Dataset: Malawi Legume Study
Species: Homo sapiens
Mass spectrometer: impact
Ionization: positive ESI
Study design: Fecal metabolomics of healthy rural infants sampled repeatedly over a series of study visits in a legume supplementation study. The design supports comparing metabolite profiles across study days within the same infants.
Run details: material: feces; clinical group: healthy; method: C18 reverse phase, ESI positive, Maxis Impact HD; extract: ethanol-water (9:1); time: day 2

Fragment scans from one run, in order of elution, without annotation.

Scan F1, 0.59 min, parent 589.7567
91.040 23 / 126.055 43 / 138.056 69 / 139.062 13 / 144.067 37 / 168.068 83 / 186.073 30 / 188.060 12 / 204.086 100 / 205.086 25 / 217.079 14 / 234.109 51 / 366.140 78 / 367.143 30 / 368.216 12 / 427.714 21 / 448.237 27 / 501.499 12

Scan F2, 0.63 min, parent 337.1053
86.098 6 / 125.003 5 / 125.107 5 / 135.022 5 / 143.006 5 / 178.124 7 / 210.054 5 / 215.144 7 / 240.145 4 / 265.933 6 / 281.150 20 / 284.901 5 / 291.182 4 / 299.159 9 / 300.105 4 / 300.163 9 / 317.171 11 / 337.105 100

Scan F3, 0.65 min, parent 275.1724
86.096 15 / 104.058 11 / 106.039 11 / 114.037 12 / 121.073 15 / 131.000 12 / 142.857 11 / 153.076 12 / 157.136 13 / 158.095 12 / 180.118 13 / 188.097 17 / 214.141 36 / 216.115 13 / 229.999 13 / 234.956 11 / 260.149 46 / 275.173 100

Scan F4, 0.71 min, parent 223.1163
118.066 2 / 119.073 11 / 120.080 4 / 158.097 17 / 176.108 100 / 177.111 11 / 223.117 4

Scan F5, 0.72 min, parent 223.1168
118.065 5 / 119.073 12 / 129.070 2 / 143.074 2 / 158.098 15 / 159.099 2 / 176.107 100 / 177.111 12 / 223.118 6

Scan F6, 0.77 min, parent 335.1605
98.068 7 / 112.122 7 / 123.058 13 / 130.065 11 / 135.068 31 / 150.057 9 / 160.096 6 / 174.090 23 / 180.136 11 / 192.104 100 / 193.109 15 / 230.101 7 / 234.155 6 / 257.045 7 / 258.078 9 / 264.935 7 / 274.827 8 / 335.160 48

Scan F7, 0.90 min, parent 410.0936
84.995 12 / 112.994 10 / 139.038 29 / 155.018 46 / 183.012 39 / 191.038 12 / 222.053 10 / 242.046 16 / 272.059 100 / 273.061 14 / 303.002 13 / 303.030 31 / 304.042 14 / 322.048 10 / 339.921 11 / 375.055 24 / 392.093 15 / 410.092 12

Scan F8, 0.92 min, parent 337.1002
84.085 6 / 96.043 4 / 128.038 7 / 128.109 36 / 129.109 7 / 135.068 5 / 139.044 5 / 146.058 10 / 149.004 5 / 172.073 5 / 187.147 5 / 189.004 5 / 192.862 5 / 205.103 9 / 214.150 6 / 247.055 6 / 319.180 8 / 337.105 100

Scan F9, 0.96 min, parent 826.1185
132.918 4 / 146.062 4 / 188.072 22 / 189.068 4 / 205.096 22 / 206.099 5 / 455.990 3 / 477.990 5 / 518.322 4 / 558.017 7 / 621.057 3 / 621.968 6 / 622.027 100 / 623.028 19 / 662.985 5 / 678.486 4 / 687.126 3 / 712.680 3

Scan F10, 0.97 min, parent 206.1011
118.065 7 / 132.081 4 / 143.073 3 / 144.081 8 / 146.060 29 / 147.064 3 / 159.092 7 / 170.061 3 / 188.071 100 / 189.074 16 / 206.103 2

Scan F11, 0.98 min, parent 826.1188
139.040 5 / 146.062 7 / 188.070 29 / 189.074 13 / 203.054 8 / 205.097 41 / 206.099 10 / 387.076 5 / 419.042 4 / 437.924 4 / 478.959 5 / 540.005 5 / 550.721 5 / 558.013 7 / 564.384 4 / 622.028 100 / 623.028 9 / 687.593 5

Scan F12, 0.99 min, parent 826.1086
188.072 35 / 189.076 13 / 203.054 13 / 205.100 25 / 351.961 9 / 377.375 9 / 393.966 9 / 405.057 12 / 420.020 9 / 484.964 9 / 540.016 15 / 599.698 9 / 621.939 11 / 622.028 100 / 622.364 9 / 623.026 14 / 624.017 14 / 644.002 9
